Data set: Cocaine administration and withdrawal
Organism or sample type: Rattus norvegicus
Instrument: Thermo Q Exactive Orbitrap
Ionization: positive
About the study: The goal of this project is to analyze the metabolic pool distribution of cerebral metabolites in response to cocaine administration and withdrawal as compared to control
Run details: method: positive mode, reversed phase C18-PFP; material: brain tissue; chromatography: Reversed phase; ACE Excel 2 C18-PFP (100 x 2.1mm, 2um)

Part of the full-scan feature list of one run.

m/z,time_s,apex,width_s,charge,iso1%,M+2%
351.9,36,2.6e4,3,-,-,-
630.6,37,9.4e4,3,-,-,-
171.0,37,9.1e4,5,-,-,-
714.6,37,8.6e4,3,-,-,-
394.8,37,8.1e4,3,-,-,-
526.7,37,7.6e4,2,-,-,-
662.7,37,7.0e4,4,-,-,-
798.5,37,7.0e4,3,-,-,-
310.9,37,6.8e4,4,-,-,-
442.7,37,6.7e4,3,-,-,-
530.8,37,6.5e4,2,-,-,-
730.5,37,6.5e4,3,1,75,-
580.6,37,6.2e4,3,-,-,-
614.8,37,6.1e4,3,-,-,-
209.1,37,6.1e4,3,-,-,-
519.7,37,5.6e4,3,1,44,-
587.7,37,5.6e4,3,1,44,-
866.3,37,5.3e4,4,-,-,-
512.7,37,5.2e4,2,-,-,-
360.8,37,4.8e4,1,-,-,-
687.7,37,4.8e4,3,-,-,-
648.7,37,4.6e4,4,1,58,-
80.3,37,4.4e4,4,-,-,-
678.8,37,4.4e4,4,-,-,-
564.7,37,4.2e4,3,-,-,-
922.0,37,4.2e4,2,-,-,-
548.8,37,4.2e4,2,-,-,-
696.6,37,4.1e4,3,-,-,-
716.6,37,3.9e4,4,-,-,-
378.9,37,3.8e4,2,-,-,-
384.0,37,3.8e4,4,-,-,-
920.2,37,3.7e4,5,1,64,-
666.8,37,3.6e4,4,-,-,-
596.8,37,3.5e4,4,-,-,-
800.5,37,3.1e4,4,-,-,-
444.8,37,2.8e4,3,-,-,-
529.9,37,2.7e4,6,-,-,-
232.1,37,8.1e4,2,-,-,-
766.6,37,7.2e4,3,1,61,-
655.6,37,7.1e4,3,1,66,-
603.8,37,7.0e4,3,1,59,-
571.8,37,5.7e4,3,1,50,-
535.7,37,5.5e4,2,-,-,-
678.4,37,5.4e4,4,-,-,-
451.9,37,5.3e4,3,-,-,-
589.4,37,5.3e4,4,-,-,-
200.2,37,5.2e4,4,-,-,-
974.1,37,5.0e4,2,1,73,-
97.1,37,4.9e4,3,-,-,-
598.9,37,4.9e4,3,1,61,-
467.8,37,4.8e4,2,-,-,-
894.5,37,4.8e4,3,-,-,-
695.5,37,4.7e4,3,-,-,-
284.0,37,4.6e4,2,-,-,-
902.2,37,4.5e4,4,1,84,-
816.4,37,4.5e4,3,1,67,-
525.9,37,4.2e4,4,-,-,-
675.3,37,4.1e4,4,-,-,-
480.7,37,4.1e4,4,-,-,-
750.6,37,4.0e4,2,-,-,-
638.9,37,3.9e4,2,-,-,-
742.9,37,3.9e4,2,-,-,-
779.8,37,3.8e4,4,-,-,-
830.1,37,3.8e4,2,-,-,-
612.0,37,3.8e4,3,-,-,-
861.7,37,3.8e4,4,-,-,-
791.7,37,3.8e4,3,-,-,-
583.5,37,3.7e4,5,-,-,-
808.8,37,3.7e4,3,-,-,-
637.1,37,3.5e4,2,-,-,-
621.9,37,3.5e4,4,-,-,-
945.5,37,3.4e4,4,-,-,-
846.5,37,3.2e4,4,-,-,-
299.4,37,3.2e4,2,-,-,-
711.6,37,3.1e4,3,-,-,-
931.9,37,3.1e4,4,-,-,-
963.1,37,3.0e4,4,1,91,-
724.8,37,3.0e4,4,-,-,-
676.1,37,2.9e4,4,-,-,-
601.0,37,2.8e4,4,-,-,-
831.7,37,2.7e4,2,-,-,-
219.2,37,2.7e4,4,-,-,-
662.0,37,2.3e4,3,-,-,-
840.9,37,8.0e4,2,1,47,-
848.5,37,7.7e4,1,1,44,-
265.0,37,7.3e4,1,-,-,-
641.9,37,7.2e4,3,-,-,-
850.6,37,7.1e4,3,-,-,-
988.4,37,6.7e4,3,-,-,-
943.5,37,6.6e4,3,1,71,-
840.0,37,6.6e4,2,-,-,-
878.4,37,6.5e4,2,-,-,-
765.4,37,6.2e4,1,-,-,-
881.3,37,6.1e4,2,1,76,-
883.5,37,5.9e4,4,1,74,-
795.2,37,5.9e4,2,-,-,-
909.6,37,5.9e4,3,-,-,-
972.1,37,5.9e4,2,1,76,-
745.7,37,5.9e4,2,-,-,-
966.1,37,5.8e4,4,1,74,-
941.3,37,5.7e4,3,1,82,-
218.1,37,5.7e4,2,-,-,-
539.7,37,5.5e4,3,-,-,-
952.9,37,5.5e4,3,-,-,-
863.1,37,5.5e4,3,-,-,-
516.0,37,5.4e4,1,-,-,-
868.5,37,5.4e4,3,-,-,-
967.6,37,5.4e4,2,-,-,-
815.3,37,5.2e4,3,-,-,-
900.6,37,5.2e4,3,1,76,-
845.0,37,5.2e4,3,-,-,-
591.9,37,5.2e4,3,1,62,-
772.1,37,5.1e4,4,-,-,-
979.4,37,5.1e4,4,-,-,-
987.1,37,5.1e4,4,-,-,-
623.8,37,5.0e4,3,-,-,-
886.8,37,5.0e4,3,-,-,-
907.1,37,5.0e4,3,1,81,-
896.9,37,5.0e4,4,-,-,-
622.6,37,5.0e4,2,-,-,-
784.3,37,4.9e4,3,-,-,-
699.6,37,4.9e4,4,-,-,-
707.6,37,4.9e4,2,-,-,-
939.3,37,4.8e4,2,1,74,-
828.3,37,4.8e4,3,-,-,-
720.4,37,4.8e4,3,-,-,-
626.7,37,4.7e4,4,-,-,-
757.0,37,4.7e4,3,-,-,-
925.5,37,4.6e4,2,-,-,-
691.5,37,4.6e4,3,-,-,-
553.7,37,4.6e4,3,-,-,-
689.7,37,4.6e4,2,-,-,-
542.7,37,4.6e4,3,-,-,-
628.8,37,4.6e4,4,-,-,-
587.2,37,4.5e4,2,-,-,-
505.8,37,4.5e4,3,-,-,-
734.6,37,4.5e4,4,-,-,-
717.8,37,4.5e4,2,-,-,-
680.7,37,4.4e4,4,-,-,-
919.7,37,4.4e4,3,-,-,-
852.6,37,4.4e4,4,-,-,-
371.1,37,4.3e4,1,-,-,-
625.7,37,4.3e4,2,-,-,-
703.7,37,4.3e4,2,-,-,-
613.9,37,4.3e4,3,-,-,-
962.8,37,4.2e4,3,1,66,-
639.8,37,4.2e4,4,-,-,-
855.3,37,4.2e4,3,-,-,-
857.2,37,4.1e4,4,-,-,-
619.0,37,4.1e4,3,-,-,-
856.0,37,4.1e4,3,-,-,-
576.5,37,4.1e4,2,-,-,-
657.7,37,4.1e4,5,-,-,-
536.8,37,4.0e4,3,-,-,-
978.5,37,4.0e4,4,-,-,-
770.5,37,3.9e4,3,-,-,-
751.6,37,3.9e4,4,-,-,-
556.9,37,3.9e4,6,-,-,-
635.0,37,3.9e4,3,-,-,-
834.6,37,3.9e4,6,-,-,-
865.4,37,3.8e4,6,-,-,-
918.8,37,3.8e4,3,-,-,-
782.1,37,3.7e4,2,-,-,-
524.8,37,3.7e4,6,-,-,-
500.0,37,3.7e4,2,-,-,-
722.3,37,3.7e4,4,-,-,-
955.0,37,3.7e4,4,-,-,-
922.6,37,3.6e4,3,-,-,-
684.8,37,3.6e4,4,-,-,-
905.4,37,3.5e4,4,-,-,-
914.4,37,3.5e4,5,-,-,-
584.1,37,3.5e4,4,-,-,-
825.4,37,3.5e4,3,-,-,-
981.9,37,3.5e4,2,-,-,-
899.0,37,3.5e4,5,-,-,-
780.1,37,3.4e4,3,-,-,-
821.5,37,3.4e4,3,-,-,-
661.7,37,3.3e4,4,-,-,-
618.2,37,3.3e4,3,-,-,-
608.6,37,3.2e4,3,-,-,-
832.7,37,3.2e4,5,-,-,-
442.3,37,3.2e4,5,-,-,-
645.2,37,3.2e4,4,-,-,-
629.5,37,3.1e4,3,-,-,-
915.8,37,3.1e4,4,-,-,-
804.3,37,3.1e4,3,-,-,-
496.1,37,2.9e4,5,-,-,-
796.6,37,2.9e4,3,-,-,-
565.8,37,2.7e4,4,-,-,-
226.1,37,2.7e4,5,-,-,-
644.2,37,2.6e4,5,-,-,-
504.9,37,2.6e4,3,-,-,-
482.9,37,2.6e4,5,-,-,-
517.9,37,2.6e4,4,-,-,-
114.2,38,8.0e4,1,-,-,-
920.6,38,7.5e4,2,-,-,-
900.2,38,7.2e4,2,-,-,-
746.6,38,7.0e4,3,1,56,-
996.5,38,7.0e4,3,-,-,-
984.6,38,6.8e4,2,-,-,-
982.4,38,6.8e4,2,-,-,-
930.3,38,6.7e4,3,-,-,-
836.5,38,6.7e4,2,1,71,-
876.5,38,6.6e4,3,1,85,-
697.6,38,6.4e4,3,-,-,-
694.7,38,6.3e4,3,-,-,-
688.9,38,6.1e4,3,-,-,-
956.8,38,6.1e4,3,1,85,-
797.9,38,6.1e4,3,-,-,-
818.4,38,6.0e4,3,1,56,-
889.1,38,5.8e4,2,-,-,-
994.4,38,5.7e4,3,1,79,-
934.6,38,5.6e4,3,1,52,-
744.9,38,5.5e4,3,-,-,-
810.8,38,5.4e4,2,1,77,-
911.0,38,5.3e4,3,-,-,-
831.1,38,5.3e4,3,-,-,-
949.1,38,5.2e4,2,1,83,-
905.0,38,5.2e4,3,-,-,-
841.7,38,5.1e4,2,-,-,-
993.0,38,5.1e4,2,-,-,-
940.8,38,5.0e4,4,1,65,-
990.0,38,5.0e4,2,-,-,-
873.4,38,5.0e4,2,1,68,-
554.8,38,5.0e4,3,-,-,-
665.6,38,5.0e4,4,-,-,-
875.5,38,5.0e4,3,-,-,-
975.9,38,4.9e4,3,-,-,-
619.8,38,4.9e4,4,1,61,-
846.9,38,4.8e4,3,-,-,-
998.5,38,4.7e4,4,1,81,-
880.2,38,4.7e4,3,-,-,-
706.6,38,4.7e4,4,-,-,-
933.6,38,4.6e4,5,-,-,-
612.8,38,4.6e4,3,-,-,-
773.0,38,4.6e4,4,-,-,-
939.9,38,4.6e4,2,-,-,-
895.1,38,4.6e4,2,-,-,-
822.4,38,4.6e4,2,-,-,-
780.9,38,4.5e4,2,-,-,-
854.7,38,4.4e4,3,-,-,-
700.5,38,4.4e4,4,-,-,-
807.8,38,4.4e4,3,-,-,-
902.6,38,4.3e4,3,1,69,-
498.9,38,4.2e4,4,-,-,-
823.5,38,4.2e4,3,-,-,-
970.3,38,4.2e4,3,-,-,-
634.0,38,4.0e4,2,-,-,-
692.8,38,4.0e4,5,-,-,-
864.6,38,3.9e4,3,-,-,-
640.8,38,3.9e4,4,-,-,-
712.6,38,3.8e4,4,-,-,-
771.0,38,3.8e4,2,-,-,-
790.9,38,3.8e4,3,-,-,-
679.9,38,3.7e4,2,-,-,-
752.5,38,3.6e4,2,-,-,-
898.3,38,3.6e4,3,-,-,-
758.5,38,3.6e4,3,-,-,-
768.6,38,3.5e4,4,-,-,-
863.8,38,3.5e4,3,-,-,-
809.9,38,3.5e4,2,-,-,-
616.6,38,3.5e4,3,-,-,-
547.7,38,3.5e4,4,-,-,-
950.7,38,3.4e4,4,-,-,-
964.8,38,3.4e4,4,-,-,-
550.0,38,3.4e4,3,-,-,-
203.1,38,3.4e4,3,-,-,-
710.9,38,3.4e4,3,-,-,-
635.8,38,3.3e4,4,-,-,-
729.6,38,3.3e4,3,-,-,-
991.4,38,3.3e4,5,-,-,-
507.9,38,3.2e4,2,-,-,-
627.8,38,3.2e4,5,-,-,-
929.6,38,3.1e4,4,-,-,-
833.2,38,2.8e4,5,-,-,-
793.4,38,2.8e4,3,-,-,-
728.7,38,2.8e4,4,-,-,-
396.8,38,2.3e4,3,-,-,-
736.2,38,2.3e4,4,-,-,-
606.1,38,2.2e4,3,-,-,-
301.9,38,1.0e5,1,-,-,-
883.0,38,7.9e4,1,-,-,-
975.6,38,7.0e4,3,1,66,-
944.1,38,7.0e4,1,-,-,-
888.6,38,6.9e4,2,1,57,-
664.8,38,6.8e4,4,-,-,-
953.6,38,6.7e4,2,-,-,-
926.5,38,6.6e4,3,1,87,-
830.5,38,6.6e4,3,-,-,-
283.0,38,6.4e4,1,-,-,-
316.0,38,6.2e4,3,-,-,-
267.0,38,6.0e4,2,-,-,-
201.1,38,5.7e4,4,-,-,-
858.7,38,5.7e4,3,-,-,-
763.2,38,5.6e4,2,-,-,-
859.8,38,5.6e4,2,1,71,-
850.0,38,5.5e4,3,-,-,-
722.8,38,5.5e4,3,1,71,-
238.2,38,5.5e4,1,-,-,-
872.4,38,5.5e4,5,-,-,-
916.6,38,5.3e4,3,1,66,-
871.2,38,5.2e4,2,-,-,-
750.1,38,5.2e4,3,-,-,-
896.1,38,5.2e4,3,-,-,-
923.5,38,5.1e4,3,-,-,-
574.7,38,4.8e4,3,-,-,-
999.3,38,4.7e4,4,-,-,-
701.5,38,4.6e4,3,1,64,-
715.6,38,4.5e4,4,-,-,-
877.9,38,4.5e4,5,-,-,-
785.7,38,4.5e4,4,-,-,-
591.0,38,4.5e4,3,-,-,-
753.5,38,4.3e4,3,-,-,-
594.3,38,4.3e4,1,-,-,-
960.7,38,4.0e4,4,1,89,-
651.6,38,3.9e4,2,-,-,-
581.6,38,3.9e4,3,-,-,-
824.7,38,3.9e4,4,-,-,-
789.7,38,3.8e4,4,-,-,-
537.8,38,3.8e4,3,-,-,-
951.7,38,3.6e4,4,-,-,-
809.3,38,3.5e4,4,-,-,-
497.8,38,3.4e4,3,-,-,-
681.1,38,3.4e4,2,-,-,-
251.2,38,3.1e4,4,-,-,-
602.4,38,3.0e4,5,-,-,-
533.2,38,3.0e4,1,-,-,-
503.2,38,3.0e4,4,-,-,-
437.9,38,2.7e4,1,-,-,-
231.0,39,9.8e4,1,-,-,-
449.8,39,8.8e4,1,-,-,-
739.0,39,8.6e4,3,-,-,-
937.4,39,8.4e4,3,-,-,-
287.9,39,7.6e4,2,-,-,-
340.9,39,7.4e4,1,-,-,-
465.8,39,5.5e4,2,-,-,-
948.3,39,5.2e4,3,-,-,-
606.9,39,5.1e4,3,-,-,-
957.5,39,4.7e4,2,1,28,-
805.6,39,4.1e4,1,-,-,-
611.7,39,3.6e4,1,-,-,-
774.4,39,3.4e4,3,-,-,-
892.2,39,3.3e4,3,-,-,-
571.1,39,3.3e4,3,-,-,-
108.1,39,3.2e4,1,-,-,-
671.9,39,3.2e4,1,-,-,-
544.1,39,3.0e4,3,-,-,-
709.1,39,2.8e4,1,-,-,-
585.7,39,2.3e4,2,-,-,-
189.2,39,1.0e5,5,-,-,-
523.8,39,6.9e4,2,-,-,-
658.6,39,5.5e4,4,-,-,-
412.9,39,4.6e4,4,-,-,-
179.1,39,4.3e4,2,-,-,-
544.6,39,3.8e4,5,-,-,-
906.4,39,3.7e4,3,-,-,-
652.8,39,3.2e4,2,-,-,-
783.4,39,3.1e4,8,-,-,-
314.9,39,2.8e4,1,-,-,-
800.1,39,2.6e4,2,-,-,-
263.1,39,2.4e4,3,-,-,-
269.5,39,2.4e4,3,-,-,-
453.4,39,2.2e4,2,-,-,-
362.9,39,7.6e4,2,1,18,-
431.0,39,4.7e4,1,-,-,-
276.3,39,4.2e4,3,-,-,-
245.0,39,3.0e4,1,-,-,-
487.6,39,2.7e4,6,-,-,-
84.2,40,2.9e4,3,-,-,-
459.6,40,2.4e4,1,-,-,-
207.0,40,7.0e4,2,-,-,-
291.2,40,6.0e4,2,-,-,-
313.0,40,4.0e4,3,-,-,-
174.2,40,9.6e4,2,-,-,-
326.9,40,8.8e4,2,-,-,-
306.0,40,6.1e4,4,-,-,-
201.4,40,3.6e4,4,-,-,-
313.9,40,3.4e4,3,-,-,-
319.0,40,2.6e4,3,-,-,-
374.8,41,9.4e4,2,1,37,-
349.0,41,6.8e4,3,-,-,-
333.1,41,4.6e4,2,-,-,-
355.1,41,3.6e4,4,-,-,-
373.6,41,3.4e4,4,-,-,-
252.1,41,9.7e4,4,-,-,-
378.1,41,9.2e4,2,1,23,-
356.1,41,8.5e4,2,-,-,-
187.3,41,8.2e4,4,-,-,-
194.9,41,7.0e4,5,-,-,-
481.9,41,5.7e4,2,1,28,-
319.9,41,4.1e4,2,-,-,-
230.1,41,3.5e4,2,-,-,-
338.0,41,3.1e4,2,-,-,-
348.1,41,2.3e4,2,-,-,-
260.1,42,9.1e4,4,-,-,-
261.1,42,7.9e4,3,-,-,-
383.7,42,7.7e4,2,1,12,-
202.0,42,5.9e4,4,-,-,-
295.0,42,5.5e4,4,-,-,-
268.1,42,5.2e4,2,-,-,-
